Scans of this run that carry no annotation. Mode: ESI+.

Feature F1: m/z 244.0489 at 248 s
54.9680=69
55.9810=21
57.0420=22
72.9410=22
83.0960=63
84.0970=58
84.9721=20
85.9910=27
98.9311=73
129.0040=16
139.9730=20
144.8760=47
158.9160=18
160.9130=100
162.9541=95
189.0790=30
198.9550=18
203.9501=54
214.8971=16
216.8900=66
221.9971=75
234.9400=16

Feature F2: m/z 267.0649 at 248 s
42.9150=13
56.9881=49
81.0950=21
84.9621=100
95.1040=24
97.0420=22
98.9640=45
107.0750=16
109.1220=15
111.0250=13
120.9620=15
133.0570=12
137.0040=16
149.0500=20
165.1960=15
179.0311=14
207.1560=14
221.1590=14
225.9500=31
231.1020=13
244.0011=89
249.1130=37

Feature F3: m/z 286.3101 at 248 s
57.0260=100
71.0920=33
72.0350=16
85.0151=54
90.0350=19
124.1251=18
124.9391=29
143.0230=16
144.1050=24
145.1060=64
152.9921=30
162.9701=68
181.1151=38
216.8881=38
219.0230=76
223.1130=15
233.0381=15
240.9840=22
245.0900=48
251.2131=18
269.2560=30
269.7280=19

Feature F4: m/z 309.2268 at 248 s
56.9320=10
59.0230=3
69.0111=3
72.9041=20
83.0310=2
85.0630=4
91.0380=16
95.0090=3
97.0900=2
100.9851=2
111.0791=2
121.0671=2
124.9950=2
139.1170=2
175.0400=2
221.1071=75
225.0860=42
226.9930=7
238.0151=3
239.0141=100
275.1750=2
293.2240=4

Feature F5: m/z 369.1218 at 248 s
56.9640=18
71.0041=23
72.9620=75
73.9901=25
91.0421=70
92.0441=21
101.0290=55
102.1171=17
111.1011=76
112.0050=21
129.0030=100
129.9800=39
147.0850=50
149.9750=14
284.7670=20
285.0820=25
286.0110=95
299.9340=21
301.0951=20
301.9700=20
355.9660=39
356.3461=13

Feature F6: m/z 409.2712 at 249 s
71.0070=15
97.0080=12
101.1231=25
111.1351=15
139.0871=9
196.2500=12
210.8900=11
228.9911=100
235.2040=13
235.7660=14
245.0971=10
252.3030=11
269.2510=9
271.1590=79
278.8160=10
284.1750=9
299.1620=10
317.1410=9
339.0210=12
349.0360=13
349.4140=9
372.9611=9

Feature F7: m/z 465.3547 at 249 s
109.1310=6
162.9130=8
167.0700=11
167.8780=8
169.0951=10
223.0110=6
223.9290=17
310.9260=6
323.2000=9
335.2700=13
336.8971=6
337.7350=8
340.8970=10
343.9001=17
346.1920=6
359.1140=8
359.6591=6
359.9790=28
361.0070=51
361.9720=100
432.1500=28
447.7940=10

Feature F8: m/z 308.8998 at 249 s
56.9040=11
58.9351=100
90.8890=8
94.9930=2
101.0741=2
113.0201=3
116.9361=5
120.9630=2
122.9850=12
136.9180=2
139.0481=2
142.0891=2
169.1511=2
172.0650=2
179.0011=3
184.9510=3
194.9980=2
214.7720=2
235.2311=2
249.0021=3
263.3010=2
291.2160=4

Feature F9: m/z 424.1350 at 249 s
57.0540=14
59.0420=10
68.9661=10
71.0851=8
91.0010=38
99.1320=67
99.9540=12
123.0770=10
158.9561=8
166.8920=9
182.9061=11
202.9601=17
211.8740=8
220.8740=100
242.8050=12
282.9680=20
289.0511=8
290.7860=10
296.7340=8
312.3011=7
374.4560=12
407.2870=8

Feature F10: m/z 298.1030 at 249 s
56.9970=75
68.9090=26
80.9990=53
87.0570=32
91.0841=31
91.9090=27
99.0150=72
138.8960=27
174.8231=28
182.0530=36
192.9660=28
203.1621=27
226.1430=100
227.0370=25
227.9380=38
228.2901=67
228.8360=33
230.1031=29
263.1290=27
269.9351=27
282.0580=60
284.2070=32

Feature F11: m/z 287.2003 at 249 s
54.8940=20
56.9950=12
62.9300=12
69.0720=60
72.9730=13
97.0590=22
99.0650=100
111.0330=47
124.9531=17
147.0140=12
160.9140=16
161.8000=33
162.9050=15
187.0931=13
214.8620=12
215.1781=11
218.0031=24
224.9581=14
226.1041=13
228.9610=13
269.1371=16
271.0031=18

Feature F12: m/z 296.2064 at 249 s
56.9420=4
58.9150=9
68.9250=2
72.9581=25
73.9730=6
82.9720=1
87.0261=9
91.0490=23
92.0590=7
95.0140=1
132.9890=2
162.1681=2
175.0550=2
176.0480=1
222.0320=1
225.0040=38
226.0280=100
226.9030=6
228.0290=9
236.2460=2
240.1221=2
278.2000=3

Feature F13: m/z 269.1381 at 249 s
42.9380=7
54.9050=42
56.9540=31
68.9390=9
82.0691=9
84.0330=5
85.0431=7
87.9660=6
98.9870=100
99.9941=61
123.0820=9
133.0140=5
158.0441=31
159.0100=5
183.8110=5
192.0141=6
196.1600=12
200.0510=6
214.1900=6
217.1450=4
242.1390=6
252.3041=13

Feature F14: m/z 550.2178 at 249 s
149.0650=56
167.0881=18
221.0421=80
222.0771=78
223.1041=86
224.1140=30
225.0020=40
226.0551=20
227.1141=46
239.0350=79
240.0560=100
241.0100=71
242.1930=43
295.0130=18
296.0261=25
297.1341=35
298.1910=35
300.0160=30
300.9610=21
301.8921=23
371.1490=33
372.1270=27

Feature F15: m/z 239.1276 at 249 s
54.9761=11
56.9900=20
58.9680=11
69.0290=13
70.9400=13
72.9581=27
89.0490=40
90.9230=61
95.0510=19
97.1000=12
98.9360=11
105.0510=43
109.0910=18
111.1010=14
119.1170=16
123.1060=25
133.0410=16
161.0340=14
175.1030=11
193.1700=11
197.1600=12
221.1120=100

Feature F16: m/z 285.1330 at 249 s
55.0530=22
56.9470=31
71.0490=28
84.9701=52
88.0640=50
88.9650=18
95.1091=30
98.9850=72
122.9950=19
142.1300=62
143.1370=65
143.9380=100
159.8930=89
160.9000=27
169.8530=23
171.8920=18
215.9690=42
222.7780=17
233.8180=19
244.0260=80
267.1270=21
268.8900=38

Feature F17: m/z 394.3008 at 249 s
95.0510=40
99.0710=56
102.0310=39
133.0530=29
148.9780=58
149.9350=100
151.0310=41
199.9510=29
228.1090=54
231.0300=28
244.9490=29
251.0630=68
261.0240=35
272.2421=49
281.1471=47
282.0670=27
285.1420=30
296.0891=28
304.0891=32
321.2610=39
341.3980=37
351.7550=27

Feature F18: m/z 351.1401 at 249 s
56.0370=9
83.0971=6
90.9801=19
94.9890=6
101.0930=95
125.0850=6
149.1221=5
172.1280=5
200.1300=6
205.0191=8
209.9850=10
218.1590=10
221.2021=10
228.0670=100
230.0111=6
231.0111=9
232.7571=7
237.1851=7
274.7290=5
284.0790=6
293.2801=5
333.1031=13

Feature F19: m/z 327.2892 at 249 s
58.9801=5
67.0200=5
71.0500=4
95.1250=12
98.9820=100
108.9740=3
123.1481=5
137.0420=3
152.0311=3
153.0551=20
171.0500=6
175.0280=16
186.0270=4
215.0360=8
227.0221=4
227.9700=3
229.0910=4
233.0311=33
250.9751=13
257.1901=4
291.1820=4
309.1291=3

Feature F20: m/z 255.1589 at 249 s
55.0491=36
56.9170=100
69.0640=80
70.9430=34
81.0520=42
83.1200=72
85.0490=34
88.0630=32
95.0650=60
98.9890=30
109.0100=39
111.1240=31
114.0560=22
123.0931=25
125.0801=24
135.0930=36
141.9691=58
195.1021=30
199.1670=35
209.1130=20
218.9131=20
237.0890=27

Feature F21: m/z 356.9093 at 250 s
73.0260=79
73.9910=18
74.8851=9
91.0210=100
92.0191=12
93.0230=22
100.8931=7
104.9991=7
123.0180=8
189.1410=10
197.0600=11
199.1181=7
220.8561=39
227.1600=7
229.2640=7
270.9571=22
282.9720=10
285.0050=11
285.9660=15
287.0430=78
297.0760=8
321.8610=14

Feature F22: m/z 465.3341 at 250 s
89.0480=62
117.1290=58
133.0720=92
135.1631=60
140.9500=47
169.0670=56
180.9890=81
218.0801=68
227.1240=52
259.1770=96
308.7490=47
313.2640=53
325.3741=54
325.8950=57
337.1270=100
353.0861=47
362.0250=71
377.0940=53
385.2121=72
386.1080=74
444.8730=48
449.0960=99

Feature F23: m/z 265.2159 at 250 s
56.9660=100
58.9790=77
66.9470=33
68.9940=58
81.0970=47
94.9791=39
97.0721=37
99.0751=34
101.9710=100
106.9980=40
111.1500=35
123.1140=72
134.9730=48
145.0401=57
148.9730=92
159.0000=42
163.0440=59
177.0351=52
219.2300=34
229.2411=40
245.9890=29
247.1740=43

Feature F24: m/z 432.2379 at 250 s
56.9790=37
71.0270=52
73.0530=6
99.0120=100
111.0540=4
119.1340=53
120.1291=28
135.1331=19
136.1760=9
148.9400=25
209.0231=16
210.8631=19
213.0000=8
214.9190=5
333.0760=6
345.0200=6
345.9850=5
362.9900=7
373.1620=6
397.3030=6
414.8680=8
415.3391=5

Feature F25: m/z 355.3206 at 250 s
57.0120=2
70.9660=6
73.0001=25
85.0850=4
88.0080=2
90.9790=100
93.0440=4
95.0200=3
96.9931=2
105.0440=2
199.1871=3
219.0380=2
224.9250=2
241.1720=2
266.9850=3
268.9181=19
284.9441=66
299.2191=2
301.1460=2
302.9441=34
309.0640=2
337.1080=3

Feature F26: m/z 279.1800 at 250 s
57.0190=58
68.9680=21
73.0550=49
83.0841=23
90.9810=33
95.0580=30
97.0260=19
109.0071=15
111.1290=17
123.0700=20
135.0640=17
137.1660=13
146.9901=13
149.9960=17
151.0270=44
207.1040=16
221.0911=16
225.0250=22
235.0591=22
264.7310=15
265.0990=25
267.0240=100

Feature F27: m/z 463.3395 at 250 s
72.9691=12
74.0280=3
91.1180=14
123.0060=2
149.0341=9
166.9140=10
168.1190=4
223.0690=2
224.9650=2
226.9440=2
277.2331=2
298.7490=2
299.1080=2
340.9580=4
342.0470=15
343.2480=2
343.9980=3
358.9940=35
359.9041=100
430.0040=32
430.3671=17
446.0421=4

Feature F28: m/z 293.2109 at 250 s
54.9490=4
57.0850=9
58.9140=10
69.0060=6
81.0100=9
85.0520=5
95.0860=5
97.1040=5
101.0161=100
101.9881=10
109.0270=6
120.9200=6
123.1211=17
149.0660=19
160.9981=5
163.1170=5
177.0120=4
181.0801=6
193.0230=15
202.1120=14
237.2200=6
275.1091=6

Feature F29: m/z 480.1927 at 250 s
148.8930=40
166.9890=31
169.1030=40
221.9171=27
223.1301=51
223.9761=49
225.1490=36
226.0380=21
226.9910=72
228.8971=43
239.1650=32
241.0620=65
241.8910=33
298.1090=23
299.1190=43
300.2041=35
301.1441=43
336.9460=21
357.1411=24
373.1040=100
419.7420=26
462.1090=40

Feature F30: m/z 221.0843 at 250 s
57.0091=3
58.9931=2
69.0161=2
73.0000=11
75.0080=6
83.0661=2
91.0060=13
93.0421=9
95.0960=4
98.9780=2
107.0350=3
108.9960=2
121.0710=6
122.9990=3
135.0431=2
137.0500=2
139.1290=3
149.0300=100
163.1480=2
177.1410=5
181.1490=2
208.9760=4

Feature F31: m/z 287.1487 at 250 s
54.9070=26
56.9810=19
62.9450=23
68.9620=100
71.0390=17
83.0701=13
97.0910=16
98.9920=88
109.0510=17
111.0971=93
117.0971=21
123.0561=12
124.9400=22
135.0971=12
143.0031=16
145.1351=13
151.1530=15
157.1060=14
160.9380=32
161.8880=36
163.0790=26
217.2771=17

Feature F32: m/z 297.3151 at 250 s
54.9771=51
57.0080=26
69.0050=12
71.0551=11
73.0330=28
74.0010=8
74.9531=8
82.9980=13
84.9960=12
91.0201=23
97.1220=26
111.1091=12
121.0880=8
122.9380=8
225.0530=35
226.0270=9
226.9750=100
227.9681=6
228.9930=16
265.1021=6
280.9261=7
283.0280=23

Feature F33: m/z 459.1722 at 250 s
73.0041=34
74.1001=15
91.0700=34
118.9960=15
148.9300=100
150.0590=15
167.0490=56
168.0240=23
221.1300=44
222.2080=13
225.0110=78
225.9870=54
228.0180=16
239.1160=46
240.1360=60
285.8541=14
296.1360=40
299.0900=37
299.9411=70
355.1630=13
370.2570=26
442.2421=14

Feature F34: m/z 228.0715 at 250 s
54.9411=100
55.9670=41
56.9940=13
60.0591=26
66.9810=5
71.0830=12
73.0251=16
73.9990=7
80.9800=13
83.0540=36
84.1130=36
84.9950=5
86.8890=12
94.9850=17
95.9880=5
97.0561=5
109.1010=11
172.1001=5
174.9610=6
200.1490=21
209.9650=13
218.0330=9

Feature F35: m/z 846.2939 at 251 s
148.9750=51
158.9650=9
167.0290=28
199.0850=15
213.0870=9
221.0101=39
222.8050=15
224.9391=29
239.0300=83
281.1091=16
295.0500=48
298.8381=100
349.1461=18
350.9540=10
355.0130=9
403.7740=9
474.6750=13
519.2750=18
527.5010=13
574.9920=14
641.1490=23
686.9660=9

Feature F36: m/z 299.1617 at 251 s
54.9010=48
56.9860=78
70.9920=22
81.0361=28
85.0391=25
97.0710=14
99.0520=28
100.9760=24
109.1290=26
111.0780=15
135.1291=13
141.9491=13
183.1560=12
184.9080=13
211.0930=14
226.9601=18
228.9790=21
252.9251=18
257.0991=12
281.0000=100
283.1920=38
285.1871=14

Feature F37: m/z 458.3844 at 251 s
58.9310=11
95.0181=9
127.0870=100
132.8630=12
138.9671=20
143.9811=8
181.1020=40
182.0450=17
184.9961=24
203.0811=39
214.8950=15
220.8650=9
275.0940=8
286.2300=9
296.3320=9
336.0720=13
366.7200=11
387.0941=11
404.9370=10
412.1860=9
427.4420=13
440.8960=8

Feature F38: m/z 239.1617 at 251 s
44.9441=33
56.8890=29
59.0501=23
71.0160=17
73.0490=38
86.0011=51
90.9850=69
92.0791=41
95.0431=15
98.9680=59
104.0820=26
104.9580=25
117.0411=55
124.0220=19
126.0880=21
130.1110=17
132.8951=22
143.9721=15
158.1520=25
184.0371=66
212.0491=19
222.0881=100

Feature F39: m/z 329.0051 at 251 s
56.9921=8
72.9481=5
75.0901=5
91.0171=100
98.9490=57
137.0961=6
149.0100=42
155.2000=5
172.9531=6
221.0530=11
223.0661=14
226.9941=9
231.0111=5
239.0331=8
239.9800=5
241.0401=10
249.1421=5
267.1021=15
277.0750=9
295.0150=8
309.3080=6
313.3300=4

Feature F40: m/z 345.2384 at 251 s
55.0440=9
81.0640=19
83.0910=13
83.9611=12
90.8720=12
102.0861=65
123.1100=24
145.0500=19
169.0900=24
179.1500=9
198.2061=9
199.0121=12
204.0491=23
205.2110=10
222.0060=100
227.1610=11
233.0451=16
236.1211=12
289.0150=10
309.1560=13
327.0830=20
328.2480=10

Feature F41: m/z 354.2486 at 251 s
56.8900=10
59.0000=45
83.1181=8
84.9940=11
86.9990=100
98.9891=12
101.0280=18
102.9591=21
112.0191=5
117.0010=8
175.8610=4
182.0331=8
201.7670=6
224.0950=7
225.0740=5
227.9631=4
231.2851=7
234.8770=4
245.0130=4
265.8081=12
336.1920=15
337.0460=9

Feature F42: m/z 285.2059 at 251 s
54.9810=35
56.9831=30
62.9540=20
84.0130=17
85.0360=47
88.1041=55
89.0970=30
96.9581=17
98.9771=58
108.9630=21
125.0120=14
141.9881=61
143.0681=69
144.1400=100
159.8360=58
161.0050=19
169.8670=16
188.0461=14
216.0760=31
226.0910=32
244.0290=42
269.0100=44

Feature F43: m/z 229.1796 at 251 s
54.9870=7
55.9630=1
56.9890=4
67.0571=2
68.9601=16
73.0600=3
80.9380=2
83.0001=4
88.0780=7
95.1150=4
100.0461=100
100.8801=3
104.9930=2
108.0330=14
111.1050=2
114.1320=15
115.0840=9
142.0190=3
150.9900=4
173.1841=2
183.0160=2
201.1800=2

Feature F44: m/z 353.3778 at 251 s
54.9820=16
57.0300=32
68.9560=44
71.0521=13
81.0980=17
83.0220=24
85.0710=23
95.1230=11
99.0660=100
100.0481=66
125.1591=15
162.9220=15
189.2340=13
202.0150=24
230.1000=96
237.0580=10
265.0240=13
283.1121=19
294.7940=10
317.3251=30
335.3170=42
336.2020=12

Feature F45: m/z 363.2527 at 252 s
56.9931=30
57.9050=3
68.9630=2
83.0420=2
91.0131=4
99.0050=2
101.9690=5
123.0230=5
137.0510=2
140.0010=1
148.9630=100
158.9450=2
202.1390=6
203.1450=2
217.0210=1
244.9531=2
250.8660=6
285.1261=3
297.0330=2
313.3221=3
317.2330=2
345.2700=2

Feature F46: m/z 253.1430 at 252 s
56.9181=48
58.9140=19
69.0420=44
71.0351=15
81.0290=28
95.0381=28
97.0400=37
99.0520=100
107.1240=18
109.0620=28
121.1460=22
123.0400=58
140.9950=58
147.0720=13
149.0410=16
150.9201=14
159.0461=15
179.0820=30
184.7960=15
193.1770=20
197.1781=96
225.1300=14

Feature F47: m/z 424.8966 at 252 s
65.0390=7
89.0440=7
90.9590=85
99.1041=44
102.0161=7
203.0430=6
208.8460=6
220.9360=100
231.1591=6
279.1360=8
283.0070=9
284.8970=10
288.7170=30
289.1211=19
293.8100=9
302.2471=25
347.6940=7
365.3280=7
374.7450=17
384.8440=6
396.9030=7
407.2770=6

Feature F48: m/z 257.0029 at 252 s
56.9470=35
69.0480=11
71.0800=17
81.0740=38
82.9780=13
85.0240=19
95.0700=21
99.0551=16
102.0640=100
108.0340=46
109.0750=20
122.1291=14
123.0720=47
136.0370=22
142.0851=25
143.0790=17
145.0191=14
159.0711=19
184.0740=16
193.0350=17
199.0740=13
202.0540=56

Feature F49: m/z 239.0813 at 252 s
44.9530=45
56.9971=27
58.9900=9
68.9890=9
70.9310=8
72.9911=35
81.0930=16
83.0760=14
85.0971=11
89.0091=37
91.0160=54
94.9741=12
105.0810=33
107.0650=8
109.0120=17
119.0540=14
121.1321=10
123.1551=29
133.0450=17
163.0280=9
179.0900=10
221.0421=100

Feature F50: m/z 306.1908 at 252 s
54.9390=8
56.9510=9
72.9710=13
74.0960=6
85.0741=14
88.0270=8
98.9721=100
112.9650=20
114.9641=4
123.1210=11
139.9170=4
145.0781=9
149.0530=5
159.1150=4
159.9080=10
164.1150=59
165.0890=54
166.0300=5
203.2100=7
259.9310=5
282.9980=5
288.0441=19

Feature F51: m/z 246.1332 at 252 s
54.9190=15
68.9700=47
73.0891=10
83.0840=16
83.9710=5
86.0600=6
101.0310=10
102.0170=8
108.9470=8
111.0680=15
115.0920=100
132.0461=7
133.9300=7
144.9220=8
159.9821=15
161.9380=37
163.9910=13
189.0510=5
211.1350=5
218.0110=20
228.2720=6
235.9260=11

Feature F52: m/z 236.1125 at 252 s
40.9130=2
44.9210=3
56.9971=29
58.0030=11
59.0090=4
70.9870=3
77.0670=12
95.0461=40
104.9891=8
123.9580=4
141.0280=53
153.8831=2
159.0900=5
162.1631=3
176.8831=2
178.9911=6
180.1080=30
194.1191=2
200.2150=2
218.0751=3
218.9960=100
221.2080=2

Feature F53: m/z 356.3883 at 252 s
56.9381=72
70.9370=26
73.0521=73
73.9920=34
85.0341=27
87.0790=19
91.0080=100
92.0910=56
95.1041=17
96.8970=31
102.0670=19
108.1120=14
114.0350=18
148.0681=14
150.9411=19
248.9960=15
249.2991=34
253.2701=19
268.9890=17
284.9630=60
286.0930=98
338.0021=21

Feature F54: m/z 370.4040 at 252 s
56.9020=8
59.8890=3
69.0301=6
72.9721=10
85.0740=6
91.0181=9
149.1070=78
150.0120=60
151.0720=4
167.0141=65
168.0730=46
203.1441=4
210.8641=5
225.1680=5
226.0850=9
227.1550=3
275.0731=6
282.2170=11
299.0270=18
299.3710=7
300.0410=100
328.0591=21

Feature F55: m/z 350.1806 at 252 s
72.9720=11
99.0460=23
101.0920=8
107.1450=9
113.1070=9
123.0200=11
133.0251=46
141.9321=13
144.9240=8
147.1080=47
147.8240=12
148.1490=8
149.1650=15
156.1150=19
171.0770=39
181.9760=9
209.1030=12
227.2111=10
250.1440=23
314.2570=12
332.2480=19
350.1820=100

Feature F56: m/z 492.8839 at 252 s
84.0000=4
90.9721=13
144.1470=4
173.8331=3
193.0040=4
215.7550=3
220.9221=37
288.8900=100
291.1691=3
326.2151=7
329.1920=3
336.0460=3
342.3011=4
356.2831=3
356.9300=12
378.0840=3
383.1490=6
390.1800=7
390.7840=3
404.2510=6
418.7830=3
447.1331=10

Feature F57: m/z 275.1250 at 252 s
56.9160=64
67.0080=50
68.9460=46
81.0200=52
88.9590=49
105.0230=67
107.0930=47
121.0750=76
123.0001=38
135.0890=46
137.0771=44
149.0581=100
161.1181=47
173.0081=66
177.1450=31
199.0731=30
201.0640=62
205.1751=36
215.2281=61
229.0110=47
233.2011=55
257.1501=96

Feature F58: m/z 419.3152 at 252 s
70.9430=20
72.0650=12
85.0210=24
96.9720=11
132.9641=12
146.9190=13
148.9600=43
149.9401=51
150.9400=14
162.9541=15
170.9550=100
172.1610=87
184.0730=13
196.0710=11
215.1890=10
280.3260=10
320.7920=17
321.2930=19
325.2410=11
375.0261=16
385.2040=17
403.1740=11

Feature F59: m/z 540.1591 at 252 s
72.9190=30
139.9050=19
151.0460=31
166.9190=46
224.9660=22
239.2120=37
241.0640=28
273.2251=18
300.0230=37
300.8181=82
301.1670=31
302.1451=100
303.1541=83
331.2070=18
340.2330=58
360.8741=57
390.3890=21
416.6730=25
418.9750=35
462.8710=20
507.1021=27
522.3060=23

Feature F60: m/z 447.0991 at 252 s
56.9330=14
71.0840=23
73.0390=26
75.0010=5
85.0400=31
90.9501=22
93.1040=8
99.0040=14
148.9901=100
150.9511=5
167.0490=18
222.9910=8
225.0210=8
227.0781=5
342.9231=16
343.2831=6
344.9090=5
358.8590=14
359.2220=8
360.0640=9
360.9401=76
429.1580=5

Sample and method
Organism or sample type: Homo sapiens
Acquired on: Orbitrap Eclipse
Preparation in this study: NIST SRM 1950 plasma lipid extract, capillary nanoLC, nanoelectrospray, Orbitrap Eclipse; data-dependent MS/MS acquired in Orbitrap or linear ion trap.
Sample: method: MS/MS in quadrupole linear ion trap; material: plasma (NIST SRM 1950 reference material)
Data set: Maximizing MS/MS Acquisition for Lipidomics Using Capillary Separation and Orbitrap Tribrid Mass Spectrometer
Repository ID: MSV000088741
